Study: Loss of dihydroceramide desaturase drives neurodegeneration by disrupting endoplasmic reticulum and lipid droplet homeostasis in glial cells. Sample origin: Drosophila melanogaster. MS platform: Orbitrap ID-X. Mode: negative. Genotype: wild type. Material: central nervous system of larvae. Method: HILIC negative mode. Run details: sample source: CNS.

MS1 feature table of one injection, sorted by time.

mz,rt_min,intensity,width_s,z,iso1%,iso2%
141.030,6.24,2.1e3,7,-,-,-
143.071,6.24,2.1e3,53,-,-,-
76.970,6.27,1.6e4,32,-,-,-
134.047,6.27,1.4e4,20,-,-,-
114.936,6.27,1.2e4,40,-,-,-
148.040,6.27,1.2e4,7,-,-,-
96.977,6.27,1.1e4,42,-,-,-
114.056,6.27,8.7e3,11,-,-,-
283.259,6.27,7.7e3,7,-,-,-
157.123,6.27,6.8e3,58,-,-,-
105.936,6.27,6.8e3,14,-,-,-
133.040,6.27,6.4e3,9,-,-,-
156.946,6.27,6.2e3,20,-,-,-
135.945,6.27,6.0e3,23,-,-,-
109.041,6.27,5.8e3,18,-,-,-
172.958,6.27,5.4e3,20,-,-,-
92.022,6.27,5.3e3,22,-,-,-
91.040,6.27,5.1e3,23,-,-,-
129.056,6.27,5.0e3,25,-,-,-
162.982,6.27,4.7e3,38,-,-,-
103.015,6.27,4.5e3,14,-,-,-
120.057,6.27,4.5e3,25,-,-,-
139.051,6.27,4.5e3,25,-,-,-
269.249,6.27,4.3e3,11,-,-,-
91.021,6.27,4.3e3,20,-,-,-
74.991,6.27,4.2e3,16,-,-,-
214.833,6.27,4.2e3,14,-,-,-
142.041,6.27,4.1e3,27,-,-,-
158.036,6.27,4.0e3,25,-,-,-
154.026,6.27,4.0e3,12,-,-,-
123.056,6.27,3.9e3,16,-,-,-
199.170,6.27,3.8e3,7,-,-,-
170.036,6.27,3.6e3,11,-,-,-
136.040,6.27,3.6e3,31,-,-,-
167.036,6.27,3.4e3,16,-,-,-
160.015,6.27,3.1e3,14,-,-,-
212.835,6.27,3.0e3,92,-,-,-
100.040,6.27,2.9e3,18,-,-,-
136.943,6.27,2.5e3,33,-,-,-
115.076,6.27,2.3e3,12,-,-,-
185.082,6.27,2.3e3,18,-,-,-
146.036,6.27,2.3e3,22,-,-,-
135.056,6.27,2.2e3,29,-,-,-
187.097,6.27,2.2e3,14,-,-,-
101.036,6.27,2.2e3,23,-,-,-
155.036,6.27,2.1e3,34,-,-,-
169.911,6.27,2.1e3,14,-,-,-
136.077,6.27,2.1e3,27,-,-,-
118.030,6.27,2.0e3,29,-,-,-
156.941,6.27,1.9e3,11,-,-,-
120.045,6.27,1.9e3,29,-,-,-
270.813,6.30,2.6e4,16,-,-,-
89.024,6.30,2.4e4,24,-,-,-
178.051,6.30,2.4e4,25,1,9,-
281.249,6.30,2.4e4,16,1,19,-
98.025,6.30,2.3e4,66,-,-,-
256.237,6.30,2.3e4,16,-,-,-
123.902,6.30,2.2e4,173,-,-,-
68.014,6.30,2.0e4,25,-,-,-
90.010,6.30,2.0e4,205,-,-,-
377.086,6.30,1.9e4,9,-,-,-
157.052,6.30,1.7e4,16,-,-,-
141.021,6.30,1.5e4,29,1,10,-
85.277,6.30,1.3e4,9,-,-,-
159.031,6.30,9.9e3,18,-,-,-
78.959,6.30,9.5e3,7,-,-,-
174.957,6.30,9.4e3,53,-,-,-
100.986,6.30,9.0e3,139,-,-,-
829.297,6.30,8.7e3,7,-,-,-
112.052,6.30,8.6e3,18,-,-,-
121.029,6.30,8.2e3,23,-,-,-
227.202,6.30,8.2e3,14,1,20,-
95.025,6.30,8.1e3,25,-,-,-
401.130,6.30,7.9e3,9,-,-,-
125.900,6.30,7.9e3,36,-,-,-
135.045,6.30,7.5e3,30,-,-,-
144.975,6.30,7.3e3,9,-,-,-
132.020,6.30,7.1e3,23,-,-,-
75.915,6.30,7.0e3,7,-,-,-
75.009,6.30,6.7e3,11,-,-,-
171.067,6.30,6.6e3,11,-,-,-
142.051,6.30,6.6e3,18,-,-,-
96.009,6.30,6.3e3,12,-,-,-
279.233,6.30,5.9e3,9,-,-,-
181.052,6.30,5.8e3,11,-,-,-
379.082,6.30,5.5e3,7,-,-,-
144.020,6.30,5.5e3,14,-,-,-
106.041,6.30,5.5e3,14,-,-,-
110.025,6.30,5.3e3,16,-,-,-
85.029,6.30,5.2e3,20,-,-,-
552.198,6.30,5.2e3,9,-,-,-
108.020,6.30,5.0e3,20,-,-,-
144.057,6.30,4.9e3,9,-,-,-
143.035,6.30,4.7e3,11,-,-,-
161.045,6.30,4.6e3,11,-,-,-
84.009,6.30,4.5e3,9,-,-,-
297.244,6.30,4.4e3,12,-,-,-
107.934,6.30,4.4e3,7,-,-,-
171.103,6.30,4.3e3,31,-,-,-
241.217,6.30,4.3e3,14,-,-,-
111.056,6.30,4.3e3,29,-,-,-
255.227,6.30,4.2e3,22,-,-,-
155.046,6.30,3.9e3,14,-,-,-
86.025,6.30,3.7e3,18,-,-,-
124.040,6.30,3.6e3,16,-,-,-
311.169,6.30,3.5e3,12,-,-,-
160.025,6.30,3.5e3,7,-,-,-
121.039,6.30,3.4e3,11,-,-,-
245.093,6.30,3.3e3,12,-,-,-
112.004,6.30,3.2e3,27,-,-,-
157.087,6.30,3.2e3,16,-,-,-
105.046,6.30,3.0e3,33,-,-,-
167.058,6.30,3.0e3,20,-,-,-
154.942,6.30,3.0e3,25,-,-,-
153.030,6.30,2.9e3,16,-,-,-
145.050,6.30,2.9e3,14,-,-,-
327.308,6.30,2.9e3,12,-,-,-
150.031,6.30,2.9e3,16,-,-,-
99.045,6.30,2.8e3,14,-,-,-
159.066,6.30,2.8e3,11,-,-,-
151.051,6.30,2.7e3,20,-,-,-
277.129,6.30,2.6e3,11,-,-,-
129.092,6.30,2.6e3,29,-,-,-
103.004,6.30,2.5e3,16,-,-,-
183.068,6.30,2.5e3,12,-,-,-
164.046,6.30,2.5e3,14,-,-,-
147.056,6.30,2.4e3,20,-,-,-
160.051,6.30,2.4e3,16,-,-,-
238.108,6.30,2.4e3,9,-,-,-
129.030,6.30,2.3e3,14,-,-,-
94.030,6.30,2.2e3,30,-,-,-
423.092,6.30,2.2e3,7,-,-,-
178.942,6.30,2.2e3,11,-,-,-
118.004,6.30,2.2e3,21,-,-,-
134.036,6.30,2.1e3,14,-,-,-
96.985,6.30,2.1e3,31,-,-,-
172.051,6.30,2.0e3,11,-,-,-
145.041,6.30,2.0e3,29,-,-,-
459.045,6.30,1.9e3,7,-,-,-
147.027,6.33,2.2e4,11,-,-,-
284.268,6.33,2.0e4,12,-,-,-
173.495,6.33,1.6e4,9,-,-,-
255.229,6.33,1.5e4,16,-,-,-
483.147,6.33,1.4e4,9,-,-,-
293.176,6.33,1.3e4,11,1,17,-
343.020,6.33,1.1e4,9,-,-,-
102.055,6.33,9.9e3,9,-,-,-
101.024,6.33,9.6e3,14,-,-,-
591.100,6.33,7.5e3,7,-,-,-
111.020,6.33,7.1e3,25,-,-,-
172.063,6.33,6.8e3,23,-,-,-
169.098,6.33,6.0e3,23,-,-,-
75.914,6.33,6.0e3,9,-,-,-
107.025,6.33,5.9e3,12,-,-,-
116.934,6.33,5.7e3,12,-,-,-
325.185,6.33,5.6e3,11,-,-,-
132.057,6.33,5.6e3,11,-,-,-
148.051,6.33,5.6e3,14,-,-,-
138.031,6.33,5.5e3,34,-,-,-
269.212,6.33,4.4e3,14,-,-,-
162.031,6.33,4.0e3,22,-,-,-
535.104,6.33,4.0e3,7,-,-,-
122.036,6.33,3.8e3,27,-,-,-
85.004,6.33,3.7e3,12,-,-,-
101.061,6.33,3.5e3,20,-,-,-
77.014,6.33,3.4e3,9,-,-,-
81.046,6.33,3.1e3,11,-,-,-
150.056,6.33,3.0e3,12,-,-,-
122.024,6.33,2.9e3,11,-,-,-
162.067,6.33,2.9e3,18,-,-,-
439.087,6.33,2.9e3,18,-,-,-
295.808,6.33,2.8e3,12,-,-,-
154.087,6.33,2.7e3,12,-,-,-
145.051,6.33,2.6e3,20,-,-,-
143.108,6.33,2.6e3,36,-,-,-
150.989,6.33,2.6e3,16,-,-,-
96.960,6.33,2.6e3,14,-,-,-
165.030,6.33,2.5e3,27,-,-,-
194.868,6.33,2.5e3,18,-,-,-
110.036,6.33,2.4e3,25,-,-,-
243.124,6.33,2.4e3,16,-,-,-
215.056,6.33,2.4e3,16,-,-,-
124.051,6.33,2.4e3,14,-,-,-
156.041,6.33,2.3e3,21,-,-,-
158.082,6.33,2.3e3,16,-,-,-
205.072,6.33,2.2e3,16,-,-,-
72.993,6.33,2.2e3,12,-,-,-
67.030,6.33,2.2e3,14,-,-,-
133.052,6.33,2.1e3,27,-,-,-
185.118,6.33,2.1e3,18,-,-,-
84.020,6.33,2.0e3,18,-,-,-
87.003,6.33,1.9e3,33,-,-,-
164.035,6.33,1.9e3,23,-,-,-
126.019,6.33,1.8e3,23,-,-,-
184.051,6.33,1.8e3,25,-,-,-
137.035,6.36,5.3e3,16,-,-,-
98.967,6.36,3.1e3,31,-,-,-
171.139,6.36,2.9e3,23,-,-,-
127.015,6.36,2.7e3,5,-,-,-
171.031,6.36,2.6e3,29,-,-,-
